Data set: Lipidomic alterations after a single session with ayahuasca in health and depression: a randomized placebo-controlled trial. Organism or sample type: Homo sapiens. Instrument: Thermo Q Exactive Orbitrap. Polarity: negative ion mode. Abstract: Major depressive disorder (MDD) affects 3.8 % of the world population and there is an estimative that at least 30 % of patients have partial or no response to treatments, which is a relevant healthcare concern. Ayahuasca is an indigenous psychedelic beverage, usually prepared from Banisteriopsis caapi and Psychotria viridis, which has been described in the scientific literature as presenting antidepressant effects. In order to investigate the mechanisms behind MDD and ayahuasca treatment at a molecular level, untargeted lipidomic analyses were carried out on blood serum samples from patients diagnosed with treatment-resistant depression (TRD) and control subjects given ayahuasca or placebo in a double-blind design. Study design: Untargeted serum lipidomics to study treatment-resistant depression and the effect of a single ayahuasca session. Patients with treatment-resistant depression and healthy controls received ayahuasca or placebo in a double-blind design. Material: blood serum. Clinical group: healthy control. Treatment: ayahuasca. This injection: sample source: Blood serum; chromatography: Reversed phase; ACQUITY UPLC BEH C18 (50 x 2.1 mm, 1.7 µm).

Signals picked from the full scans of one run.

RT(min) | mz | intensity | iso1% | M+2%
6.92 | 268.9015 | 2.5e5 | - | -
6.92 | 165.0409 | 9.4e4 | - | -
6.92 | 378.9850 | 8.6e4 | - | -
6.93 | 162.0197 | 1.3e5 | - | -
6.93 | 393.9050 | 1.1e5 | - | -
6.94 | 543.2300 | 8.8e4 | - | -
6.96 | 209.0044 | 1.1e5 | - | -
6.97 | 141.0115 | 2.4e5 | - | -
6.97 | 465.2730 | 1.7e5 | - | -
6.97 | 146.9598 | 1.3e5 | - | -
6.97 | 569.2222 | 1.0e5 | - | -
6.97 | 169.0170 | 8.7e4 | - | -
6.97 | 313.2386 | 8.3e4 | - | -
6.98 | 140.9734 | 9.9e4 | - | -
6.99 | 355.9779 | 3.7e5 | - | -
6.99 | 297.2800 | 1.7e5 | - | -
6.99 | 300.0807 | 1.2e5 | - | -
7.00 | 176.9810 | 8.4e4 | - | -
7.00 | 234.9758 | 8.3e4 | - | -
7.02 | 636.3496 | 5.4e5 | 33 | -
7.02 | 540.3297 | 2.9e5 | - | -
7.02 | 146.9720 | 1.3e5 | - | -
7.03 | 530.3019 | 1.4e5 | - | -
7.03 | 597.2176 | 1.2e5 | - | -
7.04 | 567.2248 | 2.2e5 | - | -
7.04 | 480.3097 | 1.8e5 | - | -
7.04 | 548.2578 | 1.7e5 | - | -
7.04 | 712.3358 | 1.2e5 | - | -
7.04 | 381.0328 | 9.6e4 | - | -
7.04 | 141.0628 | 8.5e4 | - | -
7.04 | 303.1451 | 8.3e4 | - | -
7.04 | 142.9098 | 8.1e4 | - | -
7.05 | 336.8938 | 1.1e5 | - | -
7.05 | 123.0564 | 1.0e5 | - | -
7.08 | 289.9087 | 1.1e5 | - | -
7.09 | 403.3066 | 2.6e5 | 32 | -
7.13 | 148.9701 | 2.5e5 | - | -
7.13 | 149.0607 | 8.8e4 | - | -
7.14 | 146.9720 | 1.2e5 | - | -
7.15 | 366.8860 | 2.2e5 | - | -
7.15 | 141.0628 | 1.0e5 | - | -
7.17 | 157.0356 | 8.0e4 | - | -
7.19 | 300.0812 | 1.2e5 | - | -
7.20 | 430.8355 | 1.1e5 | - | -
7.20 | 229.1443 | 8.5e4 | - | -
7.21 | 141.0244 | 1.1e5 | - | -
7.21 | 492.2469 | 9.7e4 | - | -
7.21 | 490.8731 | 8.0e4 | - | -
7.23 | 157.0059 | 1.1e5 | - | -
7.25 | 217.0874 | 1.2e5 | - | -
7.25 | 435.8615 | 8.1e4 | - | -
7.26 | 141.0113 | 2.7e5 | - | -
7.26 | 662.3649 | 8.7e4 | - | -
7.26 | 364.9282 | 8.5e4 | - | -
7.26 | 201.0209 | 8.3e4 | - | -
7.26 | 209.0044 | 8.1e4 | - | -
7.28 | 295.9203 | 1.5e5 | - | -
7.28 | 843.5950 | 1.1e5 | - | -
7.28 | 140.9863 | 1.0e5 | - | -
7.28 | 183.0047 | 9.4e4 | - | -
7.28 | 470.2607 | 8.3e4 | - | -
7.29 | 330.9561 | 1.3e5 | - | -
7.34 | 301.1657 | 7.9e4 | - | -
7.36 | 217.0896 | 1.0e5 | - | -
7.36 | 141.0921 | 9.7e4 | - | -
7.39 | 237.9505 | 1.1e5 | - | -
7.39 | 129.0193 | 1.0e5 | - | -
7.39 | 271.1919 | 8.8e4 | - | -
7.40 | 522.2390 | 1.2e5 | - | -
7.40 | 227.1290 | 1.1e5 | - | -
7.40 | 165.0408 | 8.3e4 | - | -
7.41 | 510.3287 | 1.8e5 | - | -
7.41 | 403.1977 | 1.1e5 | - | -
7.41 | 431.2287 | 1.0e5 | - | -
7.41 | 572.8052 | 9.1e4 | - | -
7.42 | 282.9714 | 1.9e5 | - | -
7.42 | 639.2652 | 1.5e5 | - | -
7.42 | 125.9001 | 1.4e5 | - | -
7.42 | 257.1032 | 1.2e5 | - | -
7.42 | 547.3111 | 1.2e5 | - | -
7.42 | 316.9248 | 8.9e4 | - | -
7.43 | 141.0115 | 2.5e5 | - | -
7.43 | 141.0123 | 2.1e5 | - | -
7.43 | 125.0431 | 1.5e5 | - | -
7.43 | 408.8703 | 1.1e5 | - | -
7.43 | 319.0341 | 1.1e5 | - | -
7.43 | 203.0927 | 1.0e5 | - | -
7.43 | 452.0723 | 1.0e5 | - | -
7.43 | 329.1609 | 1.0e5 | - | -
7.45 | 417.0947 | 4.3e5 | 34 | -
7.45 | 507.3544 | 3.6e5 | - | -
7.45 | 140.9718 | 1.4e5 | - | -
7.45 | 158.9889 | 1.3e5 | - | -
7.45 | 139.0071 | 1.2e5 | - | -
7.45 | 357.1922 | 1.2e5 | - | -
7.45 | 497.3153 | 1.1e5 | - | -
7.45 | 104.5831 | 8.9e4 | - | -
7.45 | 234.9758 | 8.4e4 | - | -
7.46 | 377.0578 | 5.1e5 | 32 | -
7.46 | 592.2817 | 2.7e5 | - | -
7.46 | 400.3068 | 2.5e5 | - | -
7.46 | 202.0293 | 2.4e5 | - | -
7.46 | 514.3045 | 1.7e5 | - | -
7.46 | 449.0977 | 1.6e5 | - | -
7.46 | 515.2992 | 1.6e5 | - | -
7.46 | 122.0329 | 1.3e5 | - | -
7.46 | 185.0278 | 1.2e5 | - | -
7.46 | 412.9812 | 9.4e4 | - | -
7.46 | 142.0121 | 9.0e4 | - | -
7.46 | 275.0264 | 8.9e4 | - | -
7.46 | 327.1448 | 8.9e4 | - | -
7.46 | 419.2292 | 8.5e4 | - | -
7.47 | 490.2498 | 3.5e5 | - | -
7.47 | 104.3319 | 3.0e5 | - | -
7.47 | 531.2840 | 1.5e5 | - | -
7.47 | 217.1080 | 1.4e5 | - | -
7.47 | 157.0506 | 1.3e5 | - | -
7.47 | 613.5410 | 1.2e5 | - | -
7.47 | 377.0041 | 1.1e5 | - | -
7.47 | 104.4571 | 9.2e4 | - | -
7.49 | 417.5459 | 4.0e5 | 30 | -
7.49 | 280.9742 | 4.0e5 | - | -
7.49 | 538.3490 | 3.8e5 | - | -
7.49 | 471.2817 | 3.6e5 | - | -
7.49 | 641.5727 | 2.4e5 | 48 | -
7.49 | 318.0368 | 2.3e5 | - | -
7.49 | 389.0765 | 1.6e5 | - | -
7.49 | 229.1082 | 1.5e5 | - | -
7.49 | 381.3370 | 1.5e5 | - | -
7.49 | 539.3450 | 1.4e5 | - | -
7.49 | 276.9429 | 1.3e5 | - | -
7.49 | 169.0171 | 1.2e5 | - | -
7.49 | 483.3101 | 1.2e5 | - | -
7.49 | 104.2074 | 1.2e5 | - | -
7.49 | 437.0244 | 1.1e5 | - | -
7.49 | 387.2024 | 1.1e5 | - | -
7.49 | 572.8054 | 1.1e5 | - | -
7.49 | 131.0713 | 1.1e5 | - | -
7.49 | 523.3311 | 1.1e5 | - | -
7.49 | 396.9827 | 1.1e5 | - | -
7.49 | 149.0607 | 9.6e4 | - | -
7.49 | 317.1974 | 8.5e4 | - | -
7.50 | 491.2445 | 4.7e5 | 42 | -
7.50 | 228.0452 | 2.3e5 | - | -
7.50 | 356.0110 | 2.1e5 | - | -
7.50 | 245.9968 | 1.9e5 | - | -
7.50 | 173.0819 | 1.6e5 | - | -
7.50 | 180.0666 | 1.6e5 | - | -
7.50 | 542.3003 | 1.4e5 | - | -
7.50 | 375.1662 | 1.4e5 | - | -
7.50 | 246.9943 | 1.3e5 | - | -
7.50 | 345.1554 | 1.1e5 | - | -
7.50 | 290.1692 | 1.1e5 | - | -
7.50 | 126.9871 | 1.1e5 | - | -
7.50 | 229.0446 | 1.0e5 | - | -
7.50 | 453.2968 | 9.5e4 | - | -
7.50 | 301.1659 | 8.6e4 | - | -
7.50 | 159.9756 | 8.2e4 | - | -
7.51 | 593.2775 | 3.2e5 | 29 | -
7.51 | 513.3028 | 3.1e5 | - | -
7.51 | 430.9916 | 1.7e5 | - | -
7.51 | 302.9991 | 1.6e5 | - | -
7.51 | 118.0411 | 1.3e5 | - | -
7.51 | 669.2960 | 1.2e5 | - | -
7.51 | 161.0455 | 1.1e5 | - | -
7.51 | 617.3237 | 1.1e5 | - | -
7.51 | 479.3227 | 1.1e5 | - | -
7.51 | 343.1763 | 8.6e4 | - | -
7.52 | 231.0873 | 1.3e5 | - | -
7.52 | 538.9986 | 1.1e5 | - | -
7.52 | 226.1451 | 9.0e4 | - | -
7.52 | 412.9505 | 8.9e4 | - | -
7.52 | 301.1294 | 8.3e4 | - | -
7.52 | 255.1240 | 8.3e4 | - | -
7.52 | 255.9489 | 8.0e4 | - | -
7.53 | 141.0624 | 1.3e5 | - | -
7.53 | 216.9890 | 9.8e4 | - | -
7.55 | 252.9788 | 2.2e5 | - | -
7.55 | 140.9129 | 1.1e5 | - | -
7.55 | 216.9187 | 1.1e5 | - | -
7.55 | 136.8631 | 1.0e5 | - | -
7.55 | 117.0558 | 8.9e4 | - | -
7.55 | 442.9798 | 8.9e4 | - | -
7.55 | 178.9631 | 8.5e4 | - | -
7.56 | 141.0112 | 2.5e5 | - | -
7.56 | 157.0059 | 1.1e5 | - | -
7.56 | 190.8946 | 9.8e4 | - | -
7.57 | 312.8990 | 1.9e5 | - | -
7.57 | 217.0171 | 9.4e4 | - | -
7.58 | 373.8977 | 1.3e5 | - | -
7.59 | 153.0921 | 8.0e4 | - | -
7.61 | 221.8004 | 8.5e4 | - | -
7.62 | 348.8758 | 1.6e5 | - | -
7.63 | 203.0298 | 1.3e5 | - | -
7.63 | 224.9930 | 1.0e5 | - | -
7.63 | 255.9608 | 8.9e4 | - | -
7.63 | 229.1444 | 8.3e4 | - | -
7.64 | 145.0871 | 8.3e4 | - | -
7.66 | 141.0123 | 2.3e5 | - | -
7.66 | 467.2863 | 1.3e5 | - | -
